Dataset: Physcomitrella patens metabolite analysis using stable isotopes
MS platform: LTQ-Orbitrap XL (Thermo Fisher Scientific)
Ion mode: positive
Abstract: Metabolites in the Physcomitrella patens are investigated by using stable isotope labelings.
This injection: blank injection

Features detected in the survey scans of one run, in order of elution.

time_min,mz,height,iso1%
34.37,421.318,5.1e3,-
34.37,269.211,4.8e3,-
34.37,522.364,4.7e3,-
34.37,618.348,4.4e3,-
34.37,389.236,4.3e3,-
34.37,227.164,4.1e3,-
34.37,345.191,4.0e3,-
34.37,281.175,3.9e3,-
34.37,432.223,3.5e3,-
34.37,552.302,3.5e3,-
34.37,188.624,3.5e3,-
34.37,494.332,3.4e3,-
34.37,533.315,3.4e3,-
34.37,638.375,3.3e3,-
34.37,382.244,3.3e3,-
34.37,188.630,3.1e3,-
34.37,188.635,3.0e3,-
34.37,188.629,2.9e3,-
34.41,288.253,1.2e4,-
34.41,376.306,9.6e3,-
34.41,594.385,7.2e3,-
34.41,198.371,6.2e3,-
34.41,505.320,4.8e3,-
34.41,283.190,4.6e3,-
34.41,357.191,4.1e3,-
34.41,183.138,4.1e3,-
34.41,520.275,3.5e3,-
34.46,477.289,4.9e3,-
34.46,342.191,4.1e3,-
34.46,251.164,3.9e3,-
34.50,239.128,6.4e3,-
34.50,500.286,3.3e3,-
34.54,225.185,4.2e3,-
34.54,452.249,3.5e3,-
34.54,584.204,3.3e3,-
34.58,228.269,1.4e4,-
34.58,313.165,4.0e3,-
34.63,283.118,5.3e3,-
34.63,299.149,3.3e3,-
34.63,478.338,3.1e3,-
34.67,546.291,4.2e3,-
34.67,232.980,4.1e3,-
34.67,299.258,3.9e3,-
34.67,554.353,3.7e3,-
34.71,257.175,4.7e3,-
34.71,624.359,4.4e3,-
34.71,260.222,4.3e3,-
34.71,468.317,4.0e3,-
34.76,197.154,1.3e4,-
34.76,419.302,3.7e3,-
34.76,648.359,2.9e3,-
34.80,215.164,1.0e4,-
34.80,211.133,9.1e3,-
34.80,110.522,3.9e3,-
34.80,491.304,3.7e3,-
34.80,272.222,3.2e3,-
34.80,188.626,2.9e3,-
34.84,521.352,3.3e3,-
34.89,578.318,8.0e3,-
34.89,404.301,4.7e3,-
34.89,369.227,3.9e3,-
34.89,646.380,3.8e3,-
34.89,286.238,3.4e3,-
34.89,225.112,3.0e3,-
34.93,119.014,1.1e4,-
34.93,339.235,5.1e3,-
34.97,426.289,4.7e3,-
34.97,297.170,4.2e3,-
34.97,317.215,4.1e3,-
35.01,465.289,5.7e3,-
35.01,406.335,4.8e3,-
35.01,476.249,4.1e3,-
35.01,423.278,3.4e3,-
35.01,492.390,3.4e3,-
35.06,566.317,5.2e3,-
35.06,464.249,4.2e3,-
35.06,666.406,4.1e3,-
35.06,185.154,4.0e3,-
35.06,632.364,3.4e3,-
35.10,508.189,1.3e4,-
35.10,246.134,7.0e3,-
35.14,226.155,4.6e3,-
35.14,358.249,4.5e3,-
35.14,180.990,3.9e3,-
35.14,248.059,2.9e3,-
35.19,508.348,8.6e3,-
35.19,650.411,5.4e3,-
35.19,359.298,5.3e3,-
35.19,287.185,5.1e3,-
35.19,418.316,4.8e3,-
35.19,582.348,4.6e3,-
35.19,419.283,4.3e3,-
35.19,385.222,4.2e3,-
35.19,468.317,4.2e3,-
35.19,209.117,3.9e3,-
35.19,433.263,3.7e3,-
35.19,402.212,3.7e3,-
35.19,382.244,3.5e3,-
35.19,622.343,3.5e3,-
35.23,250.201,5.0e3,-
35.23,125.096,3.4e3,-
35.23,465.128,3.4e3,-
35.23,494.332,3.0e3,-
35.27,205.143,9.7e3,-
35.27,370.259,7.7e3,-
35.27,139.112,4.3e3,-
35.27,638.411,4.1e3,-
35.27,419.247,4.1e3,-
35.27,183.988,4.1e3,-
35.27,634.416,4.0e3,-
35.27,299.149,3.6e3,-
35.27,478.338,3.6e3,-
35.27,251.164,3.3e3,-
35.27,333.247,3.3e3,-
35.31,442.293,5.1e3,-
35.31,622.380,4.9e3,-
35.31,535.331,4.2e3,-
35.31,225.112,3.0e3,-
35.36,271.154,1.0e4,-
35.36,362.290,4.3e3,-
35.40,158.154,5.3e3,-
35.40,673.480,3.8e3,-
35.40,255.123,3.6e3,-
35.40,171.035,3.4e3,-
35.40,223.169,3.2e3,-
35.40,373.278,3.1e3,-
35.40,403.233,3.1e3,-
35.44,289.201,5.0e3,-
35.44,281.175,3.3e3,-
35.44,578.127,3.0e3,-
35.49,835.534,3.2e3,-
35.49,179.070,3.1e3,-
35.57,228.189,1.1e4,-
35.57,182.588,5.6e3,-
35.57,259.238,5.0e3,-
35.61,328.121,7.2e3,-
35.61,109.101,4.5e3,-
35.61,315.264,3.8e3,-
35.61,113.060,3.7e3,-
35.61,188.634,3.0e3,-
35.61,578.113,2.9e3,-
35.66,193.159,1.2e4,-
35.66,228.190,1.1e4,-
35.66,301.285,8.5e3,-
35.66,175.148,6.9e3,-
35.66,188.626,2.9e3,-
35.66,123.117,2.9e3,-
35.70,229.180,1.1e4,-
35.70,287.149,5.0e3,-
35.70,227.164,4.4e3,-
35.74,255.232,3.7e3,-
35.74,188.636,3.1e3,-
35.78,370.222,4.6e3,-
35.78,289.165,4.1e3,-
35.78,375.294,3.8e3,-
35.78,662.375,3.1e3,-
35.82,198.364,6.3e3,-
35.82,534.364,5.0e3,-
35.82,618.349,4.5e3,-
35.82,369.227,4.4e3,-
35.82,359.206,4.0e3,-
35.82,346.186,3.6e3,-
35.82,188.639,3.4e3,-
35.82,373.278,3.2e3,-
35.82,402.212,3.2e3,-
35.82,199.096,3.1e3,-
35.82,666.406,3.0e3,-
35.82,183.138,3.0e3,-
35.87,205.107,1.3e4,-
35.87,389.273,6.1e3,-
35.87,523.331,4.3e3,-
35.87,283.190,4.0e3,-
35.87,149.023,4.0e3,-
35.91,342.264,5.1e3,-
35.91,648.359,4.6e3,-
35.91,262.165,3.6e3,-
35.91,431.283,3.4e3,-
35.91,486.270,3.3e3,-
35.95,516.281,3.9e3,-
35.95,554.317,3.1e3,-
36.04,139.112,3.9e3,-
36.04,403.252,3.4e3,-
36.04,673.481,3.2e3,-
36.04,355.212,3.2e3,-
36.04,387.238,3.2e3,-
36.08,241.074,6.4e3,-
36.08,110.522,4.1e3,-
36.08,602.353,3.5e3,-
36.12,403.175,8.1e3,-
36.12,316.093,7.7e3,-
36.12,308.243,5.8e3,-
36.12,521.352,4.1e3,-
36.12,454.338,3.3e3,-
36.17,524.343,1.0e4,-
36.17,272.222,9.1e3,-
36.17,344.280,4.8e3,-
36.17,404.301,4.4e3,-
36.17,389.236,4.3e3,-
36.17,125.986,4.2e3,-
36.17,253.216,3.3e3,-
36.17,419.247,2.9e3,-
36.21,355.230,9.0e3,-
36.21,544.312,4.4e3,-
36.21,353.235,4.1e3,-
36.21,407.283,3.6e3,-
36.21,636.359,3.6e3,-
36.21,654.406,3.1e3,-
36.25,302.233,1.1e4,-
36.25,434.311,1.0e4,-
36.25,521.315,4.5e3,-
36.25,419.283,4.2e3,-
36.25,558.364,4.0e3,-
36.29,257.175,4.8e3,-
36.29,616.369,3.8e3,-
36.29,447.315,3.6e3,-
36.38,316.285,6.6e3,-
36.38,243.177,4.8e3,-
36.38,113.060,3.9e3,-
36.38,472.436,3.5e3,-
36.38,690.406,3.1e3,-
36.38,610.343,3.0e3,-
36.42,602.390,4.1e3,-
36.42,568.333,3.7e3,-
36.42,322.186,3.6e3,-
36.42,325.256,3.6e3,-
36.47,300.217,1.2e4,-
36.51,463.273,3.5e3,-
36.51,178.036,3.4e3,-
36.51,255.123,3.4e3,-
36.55,223.118,5.7e3,-
36.55,313.165,4.6e3,-
36.55,634.416,4.6e3,-
36.55,566.317,4.4e3,-
36.55,519.139,4.3e3,-
36.55,500.286,3.9e3,-
36.55,356.207,3.6e3,-
36.55,345.227,3.4e3,-
36.60,317.090,4.7e3,-
36.60,560.307,4.4e3,-
36.60,416.374,4.0e3,-
36.60,451.310,3.7e3,-
36.60,345.191,3.3e3,-
36.60,149.023,3.1e3,-
36.64,153.091,6.7e3,-
36.64,226.155,6.2e3,-
36.64,386.217,5.4e3,-
36.64,606.385,5.2e3,-
36.64,524.307,5.1e3,-
36.64,433.299,5.0e3,-
36.64,583.206,5.0e3,-
36.64,157.122,4.3e3,-
36.64,370.222,4.3e3,-
36.64,491.304,4.1e3,-
36.64,588.374,3.9e3,-
36.64,349.241,3.8e3,-
36.64,111.080,3.8e3,-
36.64,297.206,3.4e3,-
36.64,666.406,3.3e3,-
36.72,198.185,6.9e3,-
36.72,229.180,6.2e3,-
36.72,516.353,4.3e3,-
36.72,342.254,3.0e3,-
36.77,271.190,8.4e3,-
36.77,354.932,6.0e3,-
36.77,342.228,6.0e3,-
36.77,237.148,5.4e3,-
36.77,652.390,5.2e3,-
36.77,375.294,5.2e3,-
36.77,359.207,4.8e3,-
36.77,211.169,4.8e3,-
36.77,638.411,4.2e3,-
36.77,183.138,4.1e3,-
36.77,435.278,4.1e3,-
36.77,590.390,3.7e3,-
36.77,419.247,3.7e3,-
36.77,169.122,3.6e3,-
36.77,433.263,3.3e3,-
36.77,377.236,3.2e3,-
36.81,358.222,1.1e4,-
36.81,198.357,6.5e3,-
36.81,650.375,5.3e3,-
36.81,616.369,5.0e3,-
36.81,632.401,4.2e3,-
36.81,602.353,4.1e3,-
36.81,508.275,4.0e3,-
36.81,267.268,4.0e3,-
36.81,572.343,3.7e3,-
36.81,464.249,3.6e3,-
36.81,530.369,3.5e3,-
36.81,486.270,3.4e3,-
36.81,371.207,3.1e3,-
36.85,458.275,9.6e3,-
36.85,385.222,5.6e3,-
36.85,281.175,4.8e3,-
36.85,420.223,4.8e3,-
36.85,315.180,4.6e3,-
36.85,466.265,4.6e3,-
36.85,415.233,4.1e3,-
36.85,514.301,3.7e3,-
36.85,546.291,3.7e3,-
36.85,522.364,3.7e3,-
36.85,662.375,3.6e3,-
36.85,578.375,3.6e3,-
36.85,582.349,3.6e3,-
36.85,346.285,3.5e3,-
36.85,193.122,3.5e3,-
36.89,534.364,4.9e3,-
36.98,432.222,1.1e4,-
36.98,232.980,1.0e4,-
36.98,209.048,7.6e3,-
36.98,378.285,5.4e3,-
36.98,299.258,3.2e3,-
37.02,281.102,1.2e4,-
37.02,488.264,1.1e4,-
37.02,369.170,1.0e4,-
37.02,149.045,9.0e3,-
37.02,105.070,8.2e3,-
37.02,167.107,4.4e3,-
37.02,188.615,4.1e3,-
37.02,289.165,3.8e3,-
37.02,402.212,3.7e3,-
37.02,273.133,3.5e3,-
37.06,460.269,1.3e4,-
37.06,371.327,9.0e3,-
37.06,425.136,8.9e3,-
37.06,198.357,6.1e3,-
37.06,188.624,4.7e3,-
37.06,384.238,4.5e3,-
37.06,188.637,4.4e3,-
37.06,188.651,3.0e3,-
37.09,286.238,9.0e3,-
37.13,602.390,4.3e3,-
37.13,387.238,3.3e3,-
37.17,336.274,7.7e3,-
37.17,188.618,4.6e3,-
37.17,523.331,3.7e3,-
37.17,349.131,3.4e3,-
37.21,295.261,1.0e4,-
37.21,322.295,9.8e3,-
37.21,283.154,9.1e3,-
37.21,249.198,7.7e3,-
37.21,281.051,7.0e3,-
37.21,117.091,4.5e3,-
37.21,188.638,4.3e3,-
37.21,408.296,4.2e3,-
37.21,618.348,4.0e3,-
37.21,377.236,3.6e3,-
37.21,188.605,2.8e3,-
37.25,350.290,8.6e3,-
37.25,287.162,8.0e3,-
37.25,172.580,6.9e3,-
37.25,241.180,6.2e3,-
37.25,188.626,5.2e3,-
37.25,188.629,4.8e3,-
37.25,175.133,4.7e3,-
37.25,634.416,4.5e3,-
37.25,257.175,4.2e3,-
37.25,188.635,4.1e3,-
37.25,188.641,4.1e3,-
37.25,582.385,3.9e3,-
37.25,188.645,3.8e3,-
37.25,188.612,3.6e3,-
37.29,249.213,1.2e4,-
37.29,115.112,1.2e4,-
37.29,294.241,7.8e3,-
37.29,294.288,5.8e3,-
37.29,188.632,4.9e3,-
37.29,188.621,4.3e3,-
37.29,362.290,4.1e3,-
37.29,563.362,3.9e3,-
37.29,344.316,3.3e3,-
37.29,223.133,3.0e3,-
37.33,375.293,3.7e3,-
37.37,622.416,5.3e3,-
37.37,358.249,3.9e3,-
37.37,538.359,3.4e3,-
37.37,486.343,3.1e3,-
37.41,294.279,6.5e3,-
37.41,566.317,4.4e3,-
37.41,313.165,4.2e3,-
37.45,397.222,3.6e3,-
37.45,316.175,3.5e3,-
37.49,253.180,1.0e4,-
37.49,247.165,8.4e3,-
37.49,384.238,4.6e3,-
37.49,244.191,3.8e3,-
37.53,505.320,5.3e3,-
37.53,442.293,5.0e3,-
37.53,276.181,4.3e3,-
37.53,365.236,3.4e3,-
37.57,510.291,4.0e3,-
37.62,447.278,5.7e3,-
37.62,424.291,4.7e3,-
37.62,346.186,3.7e3,-
37.66,378.285,5.0e3,-
37.66,353.341,4.9e3,-
37.66,372.319,4.9e3,-
37.66,342.254,4.5e3,-
37.66,361.241,4.4e3,-
37.66,311.276,4.0e3,-
